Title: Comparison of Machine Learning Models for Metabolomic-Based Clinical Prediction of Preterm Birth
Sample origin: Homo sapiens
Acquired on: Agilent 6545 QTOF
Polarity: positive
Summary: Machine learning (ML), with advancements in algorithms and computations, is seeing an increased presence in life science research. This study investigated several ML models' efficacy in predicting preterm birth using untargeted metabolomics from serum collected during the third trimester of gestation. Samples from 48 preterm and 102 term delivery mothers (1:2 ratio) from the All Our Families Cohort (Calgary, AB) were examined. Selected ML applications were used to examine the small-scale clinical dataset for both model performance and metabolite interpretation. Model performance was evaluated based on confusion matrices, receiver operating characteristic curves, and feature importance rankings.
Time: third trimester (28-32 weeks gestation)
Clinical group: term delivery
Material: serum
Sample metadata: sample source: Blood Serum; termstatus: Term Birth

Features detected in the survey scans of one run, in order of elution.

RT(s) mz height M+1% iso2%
394 297.130 1.8e3 - -
394 463.270 5.8e2 58 -
395 267.120 2.8e3 17 -
395 227.104 1.8e3 - -
395 121.088 3.5e3 - -
395 521.328 3.3e3 - -
395 123.091 5.6e2 - -
396 253.141 2.6e3 - -
396 263.125 2.8e3 13 -
396 144.138 2.6e3 - -
396 122.096 2.3e3 - -
396 311.109 1.1e3 - -
396 208.133 6.8e2 - -
396 236.162 6.6e2 - -
396 206.118 6.1e2 - -
396 160.112 6.0e2 - -
396 178.122 5.8e2 - -
397 522.331 7.8e2 - -
397 273.109 7.6e2 - -
397 160.957 5.6e2 - -
397 285.166 1.9e3 - -
397 387.234 1.3e3 - -
398 565.354 3.2e3 28 -
398 331.208 1.4e3 - -
398 263.161 2.7e3 - -
398 214.143 1.1e3 - -
399 156.138 5.5e2 - -
399 243.158 5.4e2 - -
399 285.130 2.9e3 16 -
399 278.172 5.9e2 - -
400 609.381 3.2e3 - -
400 369.141 5.1e2 - -
400 256.190 5.1e2 - -
400 401.167 1.9e3 18 -
400 109.101 1.9e3 - -
400 227.125 1.6e3 - -
400 289.096 1.2e3 - -
400 131.001 7.3e2 - -
401 610.383 7.6e2 - -
401 231.099 5.0e2 - -
401 142.562 1.6e3 - -
401 113.096 5.5e2 - -
401 183.101 3.1e3 11 -
401 653.407 2.6e3 - -
401 327.177 2.6e3 15 -
401 311.145 1.2e3 - -
401 247.130 6.2e2 - -
401 331.151 5.5e2 - -
402 123.081 1.9e3 - -
402 313.161 3.1e3 13 -
402 170.154 8.4e2 - -
403 122.964 1.1e3 - -
403 654.409 7.1e2 - -
403 271.115 2.6e3 11 -
403 375.234 1.5e3 19 -
404 360.211 1.4e3 36 -
405 697.433 1.6e3 32 -
405 208.133 2.8e3 13 -
405 301.162 7.4e2 - -
405 253.177 6.7e2 - -
405 297.130 8.4e2 - -
406 113.963 2.2e3 - -
406 741.459 8.8e2 - -
406 97.969 5.1e2 - -
406 404.739 7.8e2 - -
407 382.224 2.0e3 33 -
407 261.109 2.5e3 - -
407 177.089 8.5e2 - -
407 237.146 3.2e3 - -
408 226.974 1.3e3 - -
408 419.260 1.0e3 - -
408 334.237 8.6e2 - -
408 257.171 6.9e2 - -
408 112.059 6.2e2 - -
408 241.151 7.1e2 - -
408 267.120 1.4e3 - -
408 251.125 1.4e3 - -
408 205.083 1.2e3 - -
409 404.237 1.8e3 - -
409 193.120 1.6e3 - -
409 217.081 9.9e2 - -
409 68.993 3.7e3 - -
409 323.182 6.5e2 - -
409 345.188 6.4e2 - -
410 210.146 2.5e3 12 -
410 426.250 1.6e3 47 -
410 231.099 1.1e3 - -
410 188.164 1.1e3 - -
410 213.112 7.9e2 - -
410 234.111 5.9e2 - -
410 269.136 3.0e3 12 -
410 126.549 8.7e2 - -
411 463.286 5.5e2 - -
411 235.094 5.7e2 - -
411 339.177 5.6e2 - -
412 448.264 1.3e3 46 -
412 219.174 9.1e2 - -
413 205.120 3.1e3 13 -
413 470.276 1.1e3 45 -
413 315.177 2.3e3 13 -
413 242.175 5.2e2 - -
414 264.157 1.9e3 - -
414 369.141 8.6e2 - -
414 492.290 8.0e2 - -
414 389.213 7.3e2 - -
414 301.198 2.0e3 - -
414 96.960 7.3e2 - -
415 230.175 2.4e3 18 -
415 259.054 7.8e2 - -
415 319.117 7.7e2 - -
415 514.302 5.9e2 53 -
415 146.565 5.4e2 - -
415 271.151 1.7e3 - -
415 223.130 6.3e2 - -
415 447.271 6.1e2 - -
415 219.097 8.3e2 - -
415 355.171 5.8e2 - -
415 202.119 5.3e2 - -
416 141.554 1.6e3 - -
416 241.075 8.1e2 - -
416 212.020 3.3e3 11 11
416 247.092 1.9e3 - -
416 137.096 7.5e2 - -
416 289.141 6.6e2 - -
417 226.180 2.6e3 - -
417 244.190 2.1e3 18 -
417 251.162 9.0e2 - -
417 219.138 7.3e2 - -
417 433.240 6.4e2 - -
418 423.198 1.3e3 - -
418 279.039 1.7e3 - -
418 158.154 1.2e3 - -
419 323.145 7.1e2 - -
419 193.120 1.0e3 - -
419 256.130 6.0e2 - -
419 211.133 5.9e2 - -
419 305.135 5.2e2 - -
420 265.104 6.1e2 - -
420 316.247 1.4e3 - -
420 328.247 5.6e2 - -
421 123.117 6.0e2 - -
421 169.086 1.8e3 - -
421 209.152 9.6e2 - -
421 259.130 6.4e2 - -
422 185.117 1.4e3 - -
422 167.107 5.7e2 - -
422 139.112 5.3e2 - -
422 207.099 5.2e2 - -
422 121.101 7.8e2 - -
422 284.185 5.6e2 - -
422 151.148 5.1e2 - -
422 253.140 1.3e3 - -
422 186.149 9.0e2 - -
423 265.141 1.4e3 - -
423 283.151 9.8e2 - -
423 337.198 7.5e2 - -
423 233.115 3.8e3 12 -
423 236.162 1.1e3 - -
423 186.956 8.4e2 - -
424 261.109 2.4e3 14 -
424 221.114 6.4e2 - -
424 313.197 8.1e2 - -
424 381.187 5.6e2 - -
425 249.146 1.8e3 - -
425 491.316 9.3e2 - -
425 535.344 1.3e3 - -
425 292.152 9.7e2 - -
425 269.172 6.3e2 - -
425 579.370 1.8e3 - -
426 624.399 5.8e2 - -
426 253.104 2.0e3 15 -
426 291.120 1.8e3 - -
426 191.164 6.2e2 - -
426 251.125 2.3e3 14 -
426 580.373 5.1e2 - -
427 285.203 8.8e2 - -
427 239.163 6.5e2 - -
427 667.422 2.0e3 29 -
427 623.396 1.9e3 - -
427 285.130 9.4e2 - -
427 153.128 8.0e2 - -
427 712.451 5.2e2 - -
428 171.138 7.0e2 - -
428 253.177 1.7e3 - -
428 367.721 5.0e2 - -
429 490.297 1.4e3 - -
429 389.232 2.1e3 40 -
429 711.448 1.3e3 - -
429 269.136 1.1e3 - -
429 341.192 1.0e3 - -
429 755.474 8.5e2 - -
429 423.199 8.1e2 - -
429 367.219 1.2e3 - -
430 163.075 3.0e3 - -
430 270.206 7.8e2 - -
430 185.057 5.3e2 - -
430 408.767 5.2e2 - -
430 411.245 2.2e3 41 -
430 145.065 1.1e3 - -
430 292.188 1.0e3 - -
430 117.069 7.5e2 - -
430 142.042 7.4e2 - -
430 121.528 6.2e2 - -
430 430.780 6.2e2 - -
430 799.500 5.2e2 - -
431 433.259 2.3e3 - -
431 227.059 5.2e2 - -
431 255.156 5.0e2 - -
431 177.583 2.5e3 20 -
431 319.149 2.3e3 - -
431 455.271 1.9e3 - -
432 477.285 1.7e3 - -
432 263.161 1.6e3 - -
432 157.070 1.0e3 - -
432 301.198 9.0e2 - -
432 313.133 8.7e2 - -
432 158.154 2.3e3 - -
432 452.794 5.7e2 - -
432 373.219 1.4e3 27 -
432 311.145 8.9e2 - -
432 433.760 8.7e2 - -
432 499.799 7.2e2 - -
433 321.167 1.1e3 - -
433 626.352 9.1e2 - -
433 648.333 5.2e2 - -
433 61.007 8.2e2 - -
433 543.324 7.7e2 59 -
433 488.300 6.9e2 - -
434 499.297 1.3e3 - -
434 521.312 9.9e2 64 -
434 455.773 9.0e2 - -
434 285.166 8.7e2 - -
434 477.786 8.2e2 - -
434 466.313 7.4e2 - -
434 353.193 5.3e2 - -
434 299.177 6.0e2 - -
434 266.145 5.0e2 - -
435 263.124 2.5e3 - -
435 127.112 2.4e3 - -
435 330.263 7.4e2 - -
435 521.261 6.2e2 - -
435 565.338 5.5e2 - -
435 131.001 2.4e3 - -
435 347.208 1.6e3 41 -
435 170.083 1.1e3 - -
435 313.096 1.1e3 - -
435 217.120 8.4e2 - -
435 109.101 7.4e2 - -
435 246.119 7.3e2 - -
436 241.141 3.1e3 11 -
436 219.159 2.4e3 17 -
436 188.000 2.4e3 - -
436 327.140 1.6e3 - -
436 320.101 1.3e3 - -
436 150.072 9.6e2 - -
436 175.080 7.2e2 - -
436 291.156 1.4e3 23 -
436 172.028 1.3e3 - -
436 267.156 8.7e2 - -
436 339.177 6.1e2 - -
436 345.224 1.5e3 - -
436 57.069 9.4e2 - -
436 255.115 7.6e2 - -
437 445.276 1.3e3 - -
437 209.115 2.1e3 14 -
437 309.166 1.6e3 - -
437 335.182 5.2e2 - -
438 219.174 7.5e2 - -
438 325.161 7.1e2 - -
439 389.249 2.6e3 - -
439 418.235 5.3e2 - -
439 433.275 2.0e3 22 -
440 142.976 6.8e2 - -
440 167.143 1.3e3 - -
440 462.262 5.9e2 - -
440 185.154 1.2e3 - -
440 477.301 1.2e3 24 -
440 123.117 6.4e2 - -
441 351.177 2.0e3 22 -
441 123.081 9.6e2 - -
441 255.156 1.7e3 - -
441 337.198 7.6e2 - -
441 156.578 6.1e2 - -
441 239.127 1.9e3 - -
441 163.075 1.8e3 - -
441 275.124 8.8e2 - -
441 247.093 7.8e2 - -
441 153.554 6.6e2 - -
441 132.567 6.0e2 - -
441 279.193 5.4e2 - -
441 105.033 5.3e2 - -
442 277.139 2.7e3 10 -
442 249.109 2.5e3 - -
442 259.128 9.7e2 - -
442 390.252 5.5e2 - -
442 70.991 5.1e2 - -
442 271.091 7.2e2 - -
442 299.148 7.1e2 - -
442 159.555 6.0e2 - -
442 323.079 5.8e2 - -
442 269.079 5.3e2 - -
442 226.052 2.5e3 19 -
442 169.053 2.4e3 - -
442 271.050 1.9e3 14 -
442 243.055 1.8e3 - -
442 84.959 1.7e3 - -
442 90.976 1.4e3 - -
442 215.059 1.1e3 - -
442 220.934 9.4e2 - -
442 177.007 9.1e2 - -
442 175.071 8.8e2 - -
442 101.949 8.4e2 - -
442 237.040 8.0e2 - -
442 231.096 7.6e2 - -
442 256.085 7.6e2 - -
442 305.028 7.2e2 - -
442 267.192 6.7e2 - -
442 214.918 6.6e2 - -
442 216.923 5.2e2 - -
443 125.986 3.4e3 - -
443 210.080 2.8e3 - -
443 216.097 1.7e3 - -
443 267.078 1.3e3 - -
443 288.921 1.0e3 - -
443 199.181 9.3e2 - -
443 340.179 7.6e2 - -
443 245.051 6.9e2 - -
443 221.162 1.0e3 - -
443 296.255 1.0e3 - -
443 222.169 5.9e2 - -
444 205.143 1.7e3 - -
444 87.044 1.1e3 - -
444 69.994 1.1e3 - -
444 158.154 9.3e2 - -
444 273.107 6.2e2 - -
444 287.124 5.2e2 - -
444 402.169 1.4e3 33 -
444 387.204 1.1e3 - -
445 309.129 3.5e3 13 -
445 150.072 2.6e3 19 -
445 172.028 2.0e3 - -
445 307.098 1.6e3 - -
445 237.109 5.8e2 - -
445 278.173 5.3e2 - -
445 605.355 7.5e2 - -
445 342.263 5.8e2 - -
445 325.093 1.1e3 - -
445 367.172 8.6e2 - -
445 351.186 7.9e2 - -
446 459.292 3.4e3 23 -
446 371.098 2.5e3 13 -
446 319.083 2.3e3 - -
446 230.144 1.9e3 32 -
446 248.117 1.1e3 29 -
446 301.284 1.0e3 - -
446 374.166 9.4e2 45 -
446 257.107 8.6e2 - -
446 245.621 8.6e2 - -
446 373.664 7.8e2 - -
446 482.739 7.0e2 72 -
446 223.048 6.8e2 - -
446 456.282 5.8e2 66 -
446 178.069 5.7e2 - -
446 275.116 2.8e3 12 -
446 365.125 2.3e3 19 17
446 461.268 2.3e3 - -
446 349.204 2.1e3 40 -
446 481.274 1.8e3 21 -
446 240.129 1.7e3 23 -
446 109.101 1.3e3 - -
446 107.966 1.2e3 - -
446 475.256 1.1e3 - -
446 183.069 1.0e3 - -
446 349.156 1.0e3 - -
446 388.088 9.7e2 - -
446 247.620 9.4e2 - -
446 364.117 8.6e2 - -
446 356.195 8.6e2 44 -
446 369.188 8.4e2 - -
446 131.929 7.4e2 - -
446 191.996 5.4e2 - -
446 355.194 2.9e3 35 -
446 247.121 2.4e3 - -
446 339.219 2.4e3 49 -
446 57.069 1.9e3 - -
446 263.123 1.9e3 - -
446 512.203 8.8e2 - -
446 366.182 8.7e2 35 -
446 488.225 7.3e2 - -
446 357.190 5.3e2 - -
446 323.266 5.1e2 - -
447 230.248 9.8e2 - -
447 321.084 6.8e2 - -
447 361.068 5.3e2 - -
447 245.117 9.6e2 - -
447 313.097 9.2e2 - -
448 170.083 2.1e3 - -
448 112.991 7.7e2 - -
448 276.157 6.8e2 - -
448 293.172 2.6e3 13 -
